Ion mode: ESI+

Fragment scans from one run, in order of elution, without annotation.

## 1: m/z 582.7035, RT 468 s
strong (>30%): 582.7000
medium (5-30%): 89.0573 133.0854 188.1029 581.0526
weak (<5%): 85.0980 124.0786 144.0763 166.0890 177.1124 210.1158 221.1396 232.1300 254.1384 279.8185 336.2578 575.3694 575.7072

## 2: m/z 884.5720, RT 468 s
strong (>30%): 884.5709
medium (5-30%): 880.6088 881.6122 882.0944 882.5995
weak (<5%): 89.0577 117.0905 133.0842 141.1620 144.0778 177.1102 221.1378 284.1414 851.5645 852.0692 852.5660 862.5597 873.5803

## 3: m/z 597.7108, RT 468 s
strong (>30%): 597.7085
medium (5-30%): 89.0571 133.0842 166.0894 595.7187 596.0528
weak (<5%): 144.0765 177.1092 188.1031 210.1176 221.1411 232.1316 254.1458 314.2495 505.9534 577.4608 590.0479 590.3817

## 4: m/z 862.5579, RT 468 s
strong (>30%): 862.5576
medium (5-30%): 860.0774 860.5809
weak (<5%): 89.0585 117.0904 133.0854 177.1119 311.2920 312.2985 333.1899 829.5440 830.0566 830.5554 851.5618 852.0569 852.5800 858.6238 859.5929

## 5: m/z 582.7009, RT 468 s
strong (>30%): 582.7003
medium (5-30%): 89.0585 575.3697 581.0472
weak (<5%): 117.0905 133.0849 144.0722 166.0899 177.1100 188.1036 210.1181 221.1345 235.7942 254.1408 336.2607 358.2687 377.2140 575.7037

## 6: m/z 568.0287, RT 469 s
strong (>30%): 568.0247
medium (5-30%): 89.0570 133.0850 177.1122
weak (<5%): 144.0761 155.0998 166.0882 188.1014 210.1158 221.1387 232.1276 254.1432 276.1532 336.7595 358.2680 560.6994 561.0226 566.3690

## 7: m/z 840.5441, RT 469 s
strong (>30%): 840.5438
medium (5-30%): 836.5810 837.5836 838.0654 838.5684
weak (<5%): 89.0580 133.0851 144.0769 166.0891 177.1109 221.1366 309.1867 807.5350 808.0422 808.5435 829.5539 830.0521 830.5546

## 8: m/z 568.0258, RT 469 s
strong (>30%): 568.0240
medium (5-30%): 89.0574 133.0841 166.0904 566.3684
weak (<5%): 85.0982 117.0903 141.1623 144.0763 177.1141 188.1061 210.1161 221.1392 232.1289 235.7924 336.2548 377.2108 560.6927

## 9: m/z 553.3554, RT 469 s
strong (>30%): 553.3489
medium (5-30%): 89.0573 133.0846 166.0897 188.1017
weak (<5%): 85.1001 102.0658 124.0789 144.0753 155.0991 177.1110 210.1176 232.1265 396.3624 533.4409 546.0238 546.3569 551.6863

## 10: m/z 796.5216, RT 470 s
strong (>30%): 796.5172
medium (5-30%): 792.5546 794.0398 794.5397
weak (<5%): 87.0415 89.0576 117.0888 133.0847 177.1124 199.1275 221.1382 265.1642 309.1913 341.3443 377.2167 785.5247 786.0274 793.5565

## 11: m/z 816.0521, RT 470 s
strong (>30%): 311.2942 816.0543
medium (5-30%): 85.0991 89.0583 133.0851 144.0770 177.1120 184.0731 312.2990 333.1893 377.2152 435.2191 785.5221 786.0286 786.5201 807.5455 808.0439 813.5854

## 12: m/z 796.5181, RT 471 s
strong (>30%): 796.5172
medium (5-30%): 792.5536 793.5574 794.0396 794.5424
weak (<5%): 89.0574 133.0850 144.0760 177.1114 221.1388 265.1653 763.5093 764.0173 785.5266 786.0264 786.5305

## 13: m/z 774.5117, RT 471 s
strong (>30%): 774.5040
medium (5-30%): 133.0850 772.0264 772.5273
weak (<5%): 89.0581 117.0890 134.0883 177.1111 199.1255 221.1387 243.1514 265.1641 311.2943 312.2978 341.3420 385.3651 763.5132 764.0141

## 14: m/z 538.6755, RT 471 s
strong (>30%): 538.6742
medium (5-30%): 133.0851
weak (<5%): 85.0992 89.0565 124.0807 144.0733 155.0959 166.0904 177.1114 188.1044 210.1201 221.1366 232.1272 254.1425 314.2436 531.3438 536.6647 537.0001

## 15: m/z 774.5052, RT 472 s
strong (>30%): 774.5043
medium (5-30%): 772.0258 772.5278
weak (<5%): 89.0579 133.0854 144.0766 177.1113 199.1252 221.1394 243.1509 265.1653 311.2943 312.2989 341.3438 741.4997 763.5163 764.0177 764.5211

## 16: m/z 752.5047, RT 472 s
strong (>30%): 89.0578 133.0844 177.1129 748.5283 749.5291 750.0106 750.5167
medium (5-30%): 102.0658 124.0804 199.1251 221.1383 243.1527 265.1642 309.1871 341.3411 385.3662 741.4985 742.0037

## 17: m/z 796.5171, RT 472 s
strong (>30%): 796.5186
medium (5-30%): 792.5550 793.5563 794.0386 794.5427
weak (<5%): 89.0566 133.0841 144.0748 166.0909 177.1117 184.0734 341.3432 763.5140 764.0150 764.5179 765.0215 774.5131 785.5269

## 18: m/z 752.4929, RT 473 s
strong (>30%): 752.4907
medium (5-30%): 748.5269 749.5299 750.0131 750.5164
weak (<5%): 89.0574 117.0895 133.0853 177.1118 199.1256 221.1393 243.1511 265.1650 309.1924 341.3415 741.4976 742.0020 742.5050

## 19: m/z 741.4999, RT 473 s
strong (>30%): 89.0575 133.0849 177.1115 232.1293 254.1425 276.1544 311.2946 358.2712 738.4641 741.4995
medium (5-30%): 117.0897 166.0896 188.1016 210.1160 221.1384 336.2586 341.3433 380.2857

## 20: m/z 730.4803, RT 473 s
strong (>30%): 730.4772
medium (5-30%): 728.0001 728.5016
weak (<5%): 85.0982 89.0576 117.0895 133.0845 155.0999 177.1121 199.1253 221.1384 243.1507 265.1638 309.1897 341.3427 385.3665 719.4871 719.9890

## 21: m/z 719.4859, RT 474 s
strong (>30%): 89.0581 133.0846 177.1116 188.1025 210.1173 232.1296 254.1413 276.1544 336.2586 358.2722 380.2817 719.4853
medium (5-30%): 117.0889 144.0766 166.0888 341.3412 377.2120 716.4521

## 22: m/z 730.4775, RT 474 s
strong (>30%): 730.4772
medium (5-30%): 727.9977 728.4996
weak (<5%): 89.0578 133.0849 177.1123 199.1244 221.1400 254.1414 265.1625 697.4702 697.9746 719.4861 719.9893 720.4894

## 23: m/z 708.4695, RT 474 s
strong (>30%): 708.4642
medium (5-30%): 705.5043 705.9855 706.4885
weak (<5%): 87.0422 89.0579 117.0901 133.0844 155.0991 177.1115 199.1268 221.1378 243.1517 265.1653 341.3413 697.4735 697.9742 704.5009

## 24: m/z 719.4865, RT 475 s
strong (>30%): 89.0575 133.0845 166.0890 177.1105 188.1007 232.1295 254.1426 276.1587 358.2723 716.4615 716.9529 719.4872
medium (5-30%): 210.1157 221.1405 298.1685 341.3387 380.2825 402.2972

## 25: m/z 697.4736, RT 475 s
strong (>30%): 89.0574 133.0850 144.0756 166.0895 177.1121 188.1035 210.1161 232.1294 254.1429 276.1562 311.2950 358.2705 697.4727
medium (5-30%): 221.1384 298.1689 336.2574 380.2832 571.3307

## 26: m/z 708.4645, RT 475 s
strong (>30%): 708.4639
medium (5-30%): 705.9871 706.4886
weak (<5%): 89.0577 117.0898 133.0854 177.1121 221.1392 243.1547 265.1663 341.3418 675.4573 675.9614 697.4743 697.9744 698.4749 704.5010 705.5043

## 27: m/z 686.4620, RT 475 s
strong (>30%): 89.0575 133.0853 177.1120 221.1377 683.9728 684.4739
medium (5-30%): 85.0993 87.0418 124.0791 155.0984 199.1251 243.1530 265.1647 309.1902 341.3406 385.3692 675.4565 675.9583

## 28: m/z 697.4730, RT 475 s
strong (>30%): 89.0579 133.0847 166.0911 177.1122 188.1029 210.1160 232.1285 254.1449 276.1559 311.2924 697.4722
medium (5-30%): 221.1375 298.1692 336.2583 341.3428 358.2708 380.2835 694.4382

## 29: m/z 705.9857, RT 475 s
strong (>30%): 703.4987 705.9860
medium (5-30%): 89.0583 133.0847 177.1122 265.1634 697.4755 697.9760 698.4799
weak (<5%): 87.0436 144.0762 166.0926 221.1391 377.2127 419.2243 675.4570 676.4583 704.0133

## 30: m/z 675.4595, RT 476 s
strong (>30%): 89.0575 133.0846 166.0893 177.1115 188.1022 210.1154 232.1297 254.1429 276.1546 358.2726 675.4555
medium (5-30%): 117.0898 144.0760 314.2466 336.2610 341.3413 549.3176 549.8228

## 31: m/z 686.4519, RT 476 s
strong (>30%): 686.4505
medium (5-30%): 683.9731 684.4745
weak (<5%): 89.0578 117.0891 133.0844 155.0983 177.1109 199.1263 221.1375 232.1292 243.1502 265.1657 341.3432 675.4591 675.9609 676.4608

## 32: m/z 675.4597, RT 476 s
strong (>30%): 89.0576 133.0852 177.1122 188.1024 210.1154 232.1294 254.1431 276.1559 675.4590
medium (5-30%): 144.0773 166.0903 221.1398 298.1662 336.2596 358.2705 380.2841 549.3195 672.4238

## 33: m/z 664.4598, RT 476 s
strong (>30%): 89.0576 133.0850 177.1128 199.1249 221.1391 243.1521 661.4771 661.9594 662.4627
medium (5-30%): 85.0982 117.0899 155.0984 265.1642 309.1926 341.3409 653.4451 653.9456 654.4536

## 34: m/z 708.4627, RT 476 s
strong (>30%): 708.4641
medium (5-30%): 705.9854 706.4885
weak (<5%): 89.0581 133.0852 144.0756 177.1109 188.1022 210.1180 232.1307 254.1461 377.2159 549.3171 675.4585 675.9647 676.4661 697.4744 705.5034

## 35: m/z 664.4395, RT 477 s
strong (>30%): 664.4377
medium (5-30%): 661.9595 662.4609
weak (<5%): 89.0576 133.0852 155.0983 166.0893 177.1116 199.1252 221.1381 243.1522 265.1646 309.1901 341.3417 653.4470 653.9479 654.4514 661.4770

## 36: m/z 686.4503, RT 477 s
strong (>30%): 686.4517
medium (5-30%): 683.9728 684.4734
weak (<5%): 89.0578 133.0844 166.0885 177.1117 188.1039 221.1398 232.1302 276.1557 336.2607 358.2728 377.2135 653.4476 653.9478 675.4561 675.9620

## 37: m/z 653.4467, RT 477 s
strong (>30%): 89.0577 133.0852 144.0763 166.0903 177.1106 188.1017 210.1151 232.1293 254.1435 653.4485
medium (5-30%): 276.1545 298.1696 311.2955 336.2591 358.2712 377.2167 527.3050 527.8054

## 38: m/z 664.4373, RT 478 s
strong (>30%): 664.4376
medium (5-30%): 661.9593 662.4594
weak (<5%): 89.0573 133.0852 144.0762 166.0890 177.1121 188.1044 210.1169 221.1372 232.1305 254.1430 631.4312 631.9338 653.4459 653.9468 654.4487

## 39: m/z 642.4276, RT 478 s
strong (>30%): 642.4242
medium (5-30%): 639.9478 640.4470
weak (<5%): 85.0997 89.0578 133.0853 144.0762 155.0983 177.1121 199.1259 221.1387 243.1510 265.1638 341.3401 385.3695 631.4339 631.9379 632.4301

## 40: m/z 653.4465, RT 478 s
strong (>30%): 89.0578 133.0843 144.0766 166.0907 177.1123 188.1035 210.1174 221.1395 232.1307 254.1423 276.1560 527.3055 650.4103 650.9169 653.4487
medium (5-30%): 314.2441 358.2701 651.4259

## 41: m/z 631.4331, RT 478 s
strong (>30%): 89.0577 133.0846 166.0909 177.1122 188.1031 210.1151 232.1301 254.1432 505.2937 631.4301
medium (5-30%): 85.0992 144.0767 221.1390 276.1558 336.2567 358.2692 377.2159 380.2814

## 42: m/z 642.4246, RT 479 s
strong (>30%): 642.4244
medium (5-30%): 639.9470 640.4481
weak (<5%): 89.0578 133.0846 166.0902 177.1118 188.1026 199.1255 210.1161 221.1387 232.1290 243.1521 254.1419 609.4223 631.4340 631.9360 632.4365

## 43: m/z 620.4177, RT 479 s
strong (>30%): 620.4106
medium (5-30%): 133.0845 177.1115 617.9328 618.4358
weak (<5%): 89.0578 102.0655 155.0983 199.1245 221.1381 243.1517 265.1644 393.9671 477.9868 540.0040 558.0153 609.4193 609.9214

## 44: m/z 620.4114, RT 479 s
strong (>30%): 620.4108
medium (5-30%): 617.9324 618.4341
weak (<5%): 89.0580 133.0846 177.1112 188.1037 199.1248 221.1386 232.1292 243.1506 254.1416 265.1652 483.2786 540.0052 609.4205 609.9232 610.4207

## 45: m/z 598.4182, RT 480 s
strong (>30%): 89.0580 133.0848 177.1116 199.1251 221.1382 595.9183 596.4231
medium (5-30%): 87.0421 102.0657 124.0806 155.0979 210.1146 243.1511 265.1655 341.3443 472.2904 587.4097 587.9092

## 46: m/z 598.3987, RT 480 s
strong (>30%): 598.3979
medium (5-30%): 595.9193
weak (<5%): 89.0581 133.0846 155.0989 177.1121 188.1029 199.1254 210.1161 221.1394 232.1293 243.1518 254.1419 461.2647 587.4062 587.9086 588.4100 596.4217

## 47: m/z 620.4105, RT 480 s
strong (>30%): 620.4113
medium (5-30%): 617.9332 618.4337
weak (<5%): 89.0576 133.0851 177.1109 227.9252 245.9378 287.9462 331.9546 393.9702 413.9696 455.9875 475.9939 477.9883 540.0054 609.4199 609.9178

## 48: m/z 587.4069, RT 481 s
strong (>30%): 89.0575 133.0842 144.0767 166.0896 177.1109 188.1030 210.1163 232.1298 254.1427 461.2663
medium (5-30%): 85.0992 221.1378 276.1526 314.2432 333.1883 336.2581 377.2122 587.4097

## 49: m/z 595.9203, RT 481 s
strong (>30%): 89.0577 133.0855 587.4063 587.9081 595.9214
medium (5-30%): 155.0976 166.0875 177.1117 188.1038 210.1162 221.1397 232.1308 254.1438 276.1546 336.2569 358.2682 461.2681 588.4075

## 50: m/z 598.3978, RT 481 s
strong (>30%): 598.3979
medium (5-30%): 595.9197
weak (<5%): 89.0577 133.0847 166.0902 177.1110 188.1023 210.1157 232.1313 254.1412 276.1548 461.2658 587.4048 587.9067 588.4116 596.4221

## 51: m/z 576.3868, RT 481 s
strong (>30%): 576.3850
weak (<5%): 85.0996 89.0581 133.0851 144.0768 155.0993 177.1113 188.1028 199.1250 210.1182 221.1381 243.1510 254.1437 439.2515 565.3935 565.8954 573.9062 574.4084

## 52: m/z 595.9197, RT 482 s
strong (>30%): 89.0575 133.0850 587.4058 587.9070 595.9196
medium (5-30%): 85.0988 144.0763 166.0894 177.1088 188.1019 210.1165 232.1310 254.1426 276.1546 461.2670 565.3994 565.8976 566.3990

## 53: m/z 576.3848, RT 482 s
strong (>30%): 576.3847
weak (<5%): 89.0577 133.0849 166.0898 177.1120 188.1029 199.1247 210.1151 221.1385 232.1294 254.1431 439.2518 565.3930 565.8944 566.3967 573.9064 574.4079

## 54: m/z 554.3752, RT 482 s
strong (>30%): 554.3718
medium (5-30%): 89.0577 133.0850 177.1126
weak (<5%): 102.0661 155.0984 188.1027 199.1249 210.1146 221.1376 232.1304 243.1502 417.2394 417.7426 543.3803 543.8838 551.8945 552.3934

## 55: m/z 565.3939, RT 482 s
strong (>30%): 89.0578 133.0843 144.0769 166.0903 177.1116 188.1038 210.1157 232.1296 254.1427 439.2533 565.3923
medium (5-30%): 85.0991 221.1392 333.1893 377.2121 439.7574 562.3589 562.8608

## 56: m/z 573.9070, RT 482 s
strong (>30%): 89.0576 177.1115 439.2521 565.3937 565.8959 573.9052
medium (5-30%): 133.0832 166.0911 188.1041 210.1145 221.1386 232.1277 254.1425 276.1554 358.2688 439.7540 543.3855 571.4212

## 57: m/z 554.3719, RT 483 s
strong (>30%): 554.3715
weak (<5%): 89.0576 133.0849 155.0976 166.0896 177.1118 188.1025 199.1249 210.1161 221.1396 232.1278 254.1429 417.2394 417.7400 543.3812 543.8831 551.8928 552.3949

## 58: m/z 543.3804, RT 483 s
strong (>30%): 89.0581 133.0849 144.0762 166.0891 177.1108 188.1031 210.1154 232.1282 254.1423 417.2371
medium (5-30%): 85.0999 221.1407 276.1551 314.2426 333.1895 336.2574 417.7424 543.3849

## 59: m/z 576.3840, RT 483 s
strong (>30%): 576.3840
weak (<5%): 89.0577 133.0846 144.0744 166.0893 177.1113 188.1026 210.1129 221.1378 232.1268 276.1554 439.2614 543.3780 565.3945 565.8966 566.3969 573.9061 574.4084

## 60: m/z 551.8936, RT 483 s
strong (>30%): 89.0571 133.0849 188.1035 254.1421 417.2448 543.3792 543.8812 551.8954
medium (5-30%): 144.0758 166.0901 177.1115 199.1255 210.1162 232.1299 276.1568 336.2565 417.7440 544.3825

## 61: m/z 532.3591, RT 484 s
strong (>30%): 532.3580
weak (<5%): 89.0574 133.0843 155.0986 166.0888 177.1110 188.1040 199.1264 210.1170 221.1389 232.1274 254.1443 395.2261 521.3672 521.8701 525.2853 529.8800 530.3843

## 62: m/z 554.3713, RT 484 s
strong (>30%): 554.3707
weak (<5%): 89.0564 133.0839 166.0891 177.1122 188.1035 210.1170 221.1382 232.1286 254.1415 276.1559 417.2397 417.7361 543.3794 543.8826 544.3813 551.8931 552.3939

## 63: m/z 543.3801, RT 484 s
strong (>30%): 89.0578 133.0845 144.0748 166.0896 177.1126 188.1024 210.1143 232.1301 417.2358 540.8495
medium (5-30%): 155.0980 221.1376 254.1398 336.2606 417.7445 525.2913 540.3407 541.3511

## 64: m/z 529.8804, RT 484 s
strong (>30%): 89.0573 133.0842 177.1121 188.1030 210.1188 254.1416 395.2272 521.3670 521.8679 529.8817
medium (5-30%): 144.0773 166.0899 221.1372 232.1274 276.1577 336.2561 395.7273 522.3687

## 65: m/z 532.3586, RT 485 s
strong (>30%): 532.3587
weak (<5%): 85.0992 89.0577 133.0843 144.0765 166.0902 177.1122 188.1032 210.1167 232.1275 254.1425 395.2282 395.7274 521.3671 521.8696 522.3697 529.8814 530.3831

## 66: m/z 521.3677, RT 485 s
strong (>30%): 89.0582 133.0852 144.0753 166.0887 177.1115 188.1045 210.1173 232.1301 395.2263
medium (5-30%): 85.0988 254.1427 336.2527 395.7280 478.4359 518.3401 518.8362 519.3341 521.3663

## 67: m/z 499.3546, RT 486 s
strong (>30%): 89.0573 133.0841 166.0891 177.1112 188.1024 210.1178 232.1323 373.2117
medium (5-30%): 85.0986 124.0807 144.0769 217.1086 221.1379 373.7139 377.2119 481.2655 497.3700 499.3584

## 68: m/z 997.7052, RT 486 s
strong (>30%): 997.7057
weak (<5%): 993.7563 994.7556

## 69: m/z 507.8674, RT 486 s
strong (>30%): 89.0578 133.0843 166.0901 177.1134 188.1041 210.1185 254.1435 373.2135 373.7122 499.3557 499.8580 500.3573 507.8687
medium (5-30%): 131.0816 144.0777 155.1003 199.1249 351.1939

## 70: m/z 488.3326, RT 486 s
strong (>30%): 488.3320
weak (<5%): 85.0987 89.0580 133.0853 144.0749 155.0988 166.0894 177.1122 188.1048 199.1271 210.1156 221.1383 232.1295 254.1429 351.2000 362.2222 477.3416 477.8416

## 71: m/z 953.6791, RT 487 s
strong (>30%): 953.6793
weak (<5%): 949.7263 950.7278

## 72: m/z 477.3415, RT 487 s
strong (>30%): 85.0995 89.0557 133.0840 144.0775 166.0937 177.1109 188.1029 210.1166 377.2159 477.3478
medium (5-30%): 83.0820 99.1134 221.1371 232.1262 254.1430 326.3071 333.1924 351.2005

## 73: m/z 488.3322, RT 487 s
strong (>30%): 488.3323
weak (<5%): 89.0581 99.1167 133.0840 144.0763 166.0902 177.1116 188.1029 210.1163 254.1424 351.2011 351.6994 477.3421 477.8459

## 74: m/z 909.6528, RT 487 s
strong (>30%): 909.6523
weak (<5%): 905.6999 906.6953
